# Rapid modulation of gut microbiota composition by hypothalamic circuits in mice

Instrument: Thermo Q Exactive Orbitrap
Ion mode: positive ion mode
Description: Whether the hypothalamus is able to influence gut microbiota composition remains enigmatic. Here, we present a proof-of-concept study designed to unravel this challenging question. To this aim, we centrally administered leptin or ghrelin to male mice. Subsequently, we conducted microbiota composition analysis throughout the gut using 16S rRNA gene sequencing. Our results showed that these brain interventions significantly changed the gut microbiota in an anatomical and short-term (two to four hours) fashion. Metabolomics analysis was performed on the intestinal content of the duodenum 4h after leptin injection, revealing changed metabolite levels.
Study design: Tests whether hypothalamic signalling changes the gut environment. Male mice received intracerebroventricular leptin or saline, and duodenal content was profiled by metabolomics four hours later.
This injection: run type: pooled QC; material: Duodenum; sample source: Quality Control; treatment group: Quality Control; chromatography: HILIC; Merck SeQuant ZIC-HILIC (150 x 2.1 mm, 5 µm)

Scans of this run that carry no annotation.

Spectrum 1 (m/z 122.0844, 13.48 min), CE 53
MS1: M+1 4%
75.0757	100
105.0703	3
122.0845	19

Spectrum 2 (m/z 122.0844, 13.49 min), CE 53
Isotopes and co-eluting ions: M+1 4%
55.4559	5
59.0679	30
67.7926	6
71.3757	6
74.6674	7
77.0913	100
81.5898	5
97.8376	6

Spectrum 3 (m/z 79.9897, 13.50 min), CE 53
52.3611	100

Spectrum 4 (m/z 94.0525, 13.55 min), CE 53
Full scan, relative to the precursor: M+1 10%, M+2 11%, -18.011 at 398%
52.0186	100
53.0263	40
58.4042	38
58.4487	34
73.3958	34

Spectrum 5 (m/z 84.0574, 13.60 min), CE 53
56.0499	100
58.9199	90

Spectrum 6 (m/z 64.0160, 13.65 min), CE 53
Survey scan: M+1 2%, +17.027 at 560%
52.0746	27
53.5095	26
59.5605	24
64.0184	100

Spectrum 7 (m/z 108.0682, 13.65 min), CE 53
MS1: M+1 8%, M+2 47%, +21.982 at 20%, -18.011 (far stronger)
50.3154	88
76.1590	92
100.5295	100

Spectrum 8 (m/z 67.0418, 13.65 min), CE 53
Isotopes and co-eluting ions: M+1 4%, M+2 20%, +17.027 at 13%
59.3001	99
65.5356	100

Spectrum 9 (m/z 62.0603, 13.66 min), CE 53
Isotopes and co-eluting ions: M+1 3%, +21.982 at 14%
53.1701	10
54.6362	9
58.6634	11
62.0603	100

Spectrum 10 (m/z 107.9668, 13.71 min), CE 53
62.9998	100
67.0297	53

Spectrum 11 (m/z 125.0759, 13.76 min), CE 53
60.0569	99
78.0673	100
107.0654	32

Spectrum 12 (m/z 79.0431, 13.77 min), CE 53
52.0186	100
79.0417	10
